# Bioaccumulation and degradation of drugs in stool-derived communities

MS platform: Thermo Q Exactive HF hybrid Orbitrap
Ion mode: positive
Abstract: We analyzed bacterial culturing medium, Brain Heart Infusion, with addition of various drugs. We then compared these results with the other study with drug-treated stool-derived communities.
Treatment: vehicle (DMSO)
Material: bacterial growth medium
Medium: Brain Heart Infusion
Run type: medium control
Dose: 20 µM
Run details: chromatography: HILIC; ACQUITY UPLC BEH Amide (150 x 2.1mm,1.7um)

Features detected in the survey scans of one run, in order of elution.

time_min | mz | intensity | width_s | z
1.75 | 195.161 | 1.1e6 | 3 | -
1.75 | 245.129 | 1.1e6 | 6 | -
1.75 | 104.070 | 1.1e6 | 9 | -
1.75 | 226.169 | 6.9e5 | 3 | -
1.75 | 130.159 | 5.7e5 | 9 | -
1.76 | 261.145 | 1.2e6 | 4 | -
1.76 | 89.060 | 5.2e5 | 64 | -
1.76 | 216.086 | 1.8e6 | 44 | -
1.76 | 440.109 | 1.7e6 | 2 | -
1.76 | 136.048 | 1.5e6 | 3 | -
1.76 | 327.050 | 1.1e6 | 2 | -
1.76 | 164.136 | 6.7e5 | 74 | -
1.77 | 141.001 | 9.6e5 | 25 | -
1.77 | 127.087 | 9.0e5 | 3 | -
1.77 | 246.170 | 6.1e5 | 4 | -
1.78 | 255.018 | 1.3e6 | 4 | -
1.78 | 97.969 | 8.3e5 | 8 | -
1.79 | 89.042 | 3.7e6 | 3 | -
1.79 | 102.092 | 3.0e6 | 5 | -
1.79 | 106.069 | 2.5e6 | 4 | -
1.79 | 292.129 | 9.5e5 | 3 | -
1.80 | 168.096 | 1.4e6 | 4 | -
1.80 | 148.114 | 6.0e5 | 5 | -
1.80 | 312.192 | 2.0e6 | 4 | -
1.80 | 247.119 | 8.6e5 | 4 | -
1.81 | 207.207 | 3.4e6 | 3 | -
1.81 | 81.034 | 3.1e6 | 4 | -
1.81 | 170.129 | 6.3e5 | 4 | -
1.82 | 89.116 | 6.4e5 | 14 | -
1.82 | 103.810 | 4.3e6 | 3 | -
1.82 | 60.081 | 1.9e6 | 4 | -
1.82 | 104.408 | 1.0e6 | 4 | -
1.82 | 103.808 | 9.9e5 | 5 | -
1.83 | 188.128 | 3.5e6 | 7 | -
1.83 | 142.123 | 1.1e6 | 13 | -
1.83 | 328.916 | 7.7e5 | 7 | -
1.83 | 175.119 | 6.1e5 | 21 | -
1.84 | 72.081 | 3.5e6 | 4 | -
1.84 | 273.145 | 8.4e5 | 3 | -
1.84 | 181.988 | 6.7e5 | 10 | -
1.84 | 92.037 | 5.4e5 | 7 | -
1.84 | 156.102 | 1.5e6 | 3 | -
1.84 | 251.176 | 1.3e6 | 4 | -
1.84 | 171.149 | 6.9e5 | 29 | -
1.84 | 187.087 | 6.3e5 | 2 | -
1.84 | 147.113 | 5.4e5 | 10 | -
1.84 | 186.981 | 4.2e5 | 11 | -
1.85 | 85.076 | 3.6e6 | 3 | -
1.85 | 485.309 | 6.2e5 | 2 | -
1.85 | 128.082 | 5.8e5 | 2 | -
1.85 | 239.139 | 5.3e5 | 3 | -
1.85 | 311.106 | 5.2e5 | 2 | -
1.85 | 243.145 | 4.8e5 | 5 | -
1.85 | 427.255 | 4.2e5 | 2 | -
1.85 | 149.023 | 3.6e5 | 23 | -
1.85 | 213.160 | 3.6e5 | 2 | -
1.86 | 747.372 | 2.8e6 | 4 | 1
1.86 | 186.076 | 2.3e6 | 4 | -
1.86 | 214.119 | 2.3e6 | 3 | -
1.86 | 180.102 | 1.5e6 | 2 | -
1.86 | 208.181 | 1.2e6 | 3 | -
1.86 | 285.160 | 1.2e6 | 2 | -
1.86 | 272.128 | 1.2e6 | 2 | -
1.86 | 390.176 | 7.4e5 | 3 | -
1.86 | 469.266 | 6.6e5 | 3 | -
1.86 | 212.103 | 6.4e5 | 6 | -
1.86 | 181.097 | 5.1e5 | 4 | -
1.86 | 270.095 | 5.0e5 | 2 | -
1.86 | 217.064 | 4.2e5 | 2 | -
1.86 | 247.144 | 3.6e5 | 5 | -
1.86 | 487.276 | 6.8e5 | 4 | -
1.86 | 170.092 | 6.2e5 | 2 | -
1.86 | 510.293 | 5.7e5 | 3 | -
1.86 | 212.092 | 4.7e5 | 4 | -
1.86 | 110.522 | 3.7e5 | 4 | -
1.87 | 230.102 | 4.3e6 | 4 | 1
1.87 | 197.129 | 3.6e6 | 3 | 1
1.87 | 158.093 | 1.7e6 | 3 | -
1.87 | 86.060 | 1.0e6 | 11 | -
1.87 | 413.240 | 5.5e5 | 5 | -
1.87 | 123.092 | 4.6e5 | 9 | -
1.87 | 249.160 | 3.8e5 | 4 | -
1.87 | 384.188 | 3.5e5 | 2 | -
1.88 | 151.075 | 2.4e6 | 3 | 1
1.88 | 168.102 | 1.8e6 | 3 | -
1.88 | 182.081 | 1.0e6 | 5 | -
1.88 | 270.189 | 5.9e5 | 5 | -
1.88 | 141.085 | 5.6e5 | 3 | -
1.88 | 198.113 | 5.5e5 | 4 | -
1.88 | 313.212 | 5.4e5 | 4 | -
1.88 | 328.187 | 5.3e5 | 5 | -
1.88 | 307.144 | 5.1e5 | 3 | -
1.88 | 624.246 | 4.6e5 | 7 | -
1.88 | 267.170 | 4.4e5 | 3 | -
1.88 | 248.113 | 4.0e5 | 4 | -
1.88 | 393.258 | 3.9e5 | 7 | -
1.88 | 385.245 | 3.5e5 | 3 | -
1.88 | 398.240 | 7.1e5 | 6 | -
1.88 | 220.108 | 7.1e5 | 2 | -
1.88 | 200.103 | 4.8e5 | 3 | -
1.88 | 651.371 | 4.7e5 | 3 | -
1.88 | 129.066 | 4.3e5 | 7 | -
1.88 | 244.202 | 4.2e5 | 2 | -
1.88 | 354.166 | 4.2e5 | 5 | -
1.88 | 158.154 | 3.6e5 | 16 | -
1.88 | 377.043 | 3.4e5 | 2 | -
1.89 | 378.239 | 1.1e6 | 5 | 1
1.89 | 542.283 | 1.0e6 | 3 | 1
1.89 | 293.113 | 9.3e5 | 3 | -
1.89 | 261.124 | 9.3e5 | 3 | -
1.89 | 264.113 | 9.0e5 | 3 | -
1.89 | 310.213 | 7.8e5 | 3 | -
1.89 | 372.225 | 4.3e5 | 4 | -
1.89 | 331.197 | 4.2e5 | 4 | -
1.89 | 521.224 | 3.7e5 | 2 | -
1.89 | 91.055 | 3.6e5 | 6 | -
1.90 | 90.055 | 3.6e6 | 7 | -
1.90 | 60.045 | 3.2e6 | 3 | -
1.90 | 505.230 | 2.6e6 | 3 | 1
1.90 | 305.150 | 8.8e5 | 3 | -
1.90 | 274.176 | 6.2e5 | 5 | -
1.90 | 229.108 | 5.6e5 | 3 | -
1.90 | 325.187 | 3.5e5 | 3 | -
1.90 | 120.081 | 2.4e6 | 5 | -
1.90 | 155.082 | 1.3e6 | 3 | -
1.90 | 568.298 | 1.1e6 | 4 | 1
1.90 | 231.134 | 1.0e6 | 10 | -
1.90 | 347.197 | 7.8e5 | 3 | -
1.90 | 586.382 | 7.5e5 | 3 | 1
1.90 | 416.323 | 6.3e5 | 4 | -
1.90 | 382.184 | 5.7e5 | 2 | -
1.90 | 127.087 | 5.7e5 | 4 | -
1.90 | 503.253 | 4.5e5 | 5 | -
1.90 | 180.113 | 4.3e5 | 3 | -
1.90 | 265.118 | 3.8e5 | 6 | -
1.90 | 150.078 | 3.7e5 | 2 | -
1.91 | 269.186 | 3.6e6 | 6 | -
1.91 | 232.154 | 2.4e6 | 3 | -
1.91 | 237.160 | 1.6e6 | 4 | 1
1.91 | 275.103 | 1.2e6 | 4 | 1
1.91 | 455.323 | 1.2e6 | 5 | 1
1.91 | 271.144 | 9.7e5 | 3 | -
1.91 | 489.308 | 8.9e5 | 5 | 1
1.91 | 329.043 | 8.7e5 | 6 | -
1.91 | 399.224 | 7.7e5 | 8 | -
1.91 | 520.241 | 7.6e5 | 2 | -
1.91 | 140.107 | 7.4e5 | 3 | -
1.91 | 590.283 | 6.6e5 | 3 | -
1.91 | 219.113 | 6.4e5 | 6 | -
1.91 | 110.060 | 5.8e5 | 3 | -
1.91 | 372.213 | 5.4e5 | 5 | -
1.91 | 239.150 | 4.8e5 | 3 | -
1.91 | 224.128 | 4.4e5 | 7 | -
1.91 | 136.076 | 3.9e5 | 5 | -
1.91 | 581.366 | 3.9e5 | 3 | -
1.91 | 251.101 | 3.9e5 | 4 | -
1.91 | 84.045 | 3.7e5 | 2 | -
1.91 | 335.171 | 3.7e5 | 3 | -
1.91 | 194.118 | 3.7e5 | 10 | -
1.91 | 360.213 | 3.5e5 | 5 | -
1.92 | 507.282 | 2.2e6 | 3 | 1
1.92 | 324.203 | 2.0e6 | 3 | 1
1.92 | 130.098 | 2.0e6 | 2 | -
1.92 | 479.212 | 1.2e6 | 4 | 1
1.92 | 169.257 | 1.2e6 | 2 | -
1.92 | 501.271 | 9.3e5 | 2 | -
1.92 | 68.130 | 8.5e5 | 3 | -
1.92 | 113.071 | 7.4e5 | 3 | -
1.92 | 130.087 | 7.3e5 | 18 | -
1.92 | 511.149 | 6.9e5 | 3 | -
1.92 | 196.145 | 5.8e5 | 3 | -
1.92 | 370.070 | 5.7e5 | 4 | -
1.92 | 324.129 | 5.4e5 | 4 | -
1.92 | 256.133 | 5.1e5 | 2 | -
1.92 | 431.265 | 5.1e5 | 3 | -
1.92 | 312.130 | 5.0e5 | 3 | -
1.92 | 225.160 | 4.0e5 | 8 | -
1.92 | 153.041 | 2.3e6 | 2 | -
1.92 | 133.072 | 1.2e6 | 2 | -
1.92 | 270.145 | 1.2e6 | 5 | -
1.92 | 324.064 | 1.2e6 | 6 | 1
1.92 | 211.108 | 7.8e5 | 5 | -
1.92 | 266.186 | 6.6e5 | 4 | -
1.92 | 66.116 | 6.6e5 | 3 | -
1.92 | 275.139 | 6.2e5 | 4 | -
1.92 | 230.116 | 5.6e5 | 5 | -
1.92 | 188.139 | 4.8e5 | 3 | -
1.92 | 337.223 | 4.3e5 | 3 | -
1.92 | 84.126 | 4.0e5 | 2 | -
1.92 | 431.214 | 3.9e5 | 3 | -
1.93 | 365.182 | 4.5e6 | 3 | 1
1.93 | 206.085 | 2.3e6 | 3 | -
1.93 | 190.107 | 2.2e6 | 9 | -
1.93 | 128.107 | 2.2e6 | 3 | -
1.93 | 427.219 | 2.1e6 | 4 | 1
1.93 | 134.071 | 2.0e6 | 3 | -
1.93 | 264.134 | 1.9e6 | 5 | 1
1.93 | 479.262 | 1.3e6 | 3 | -
1.93 | 203.049 | 9.3e5 | 5 | -
1.93 | 287.171 | 9.0e5 | 4 | -
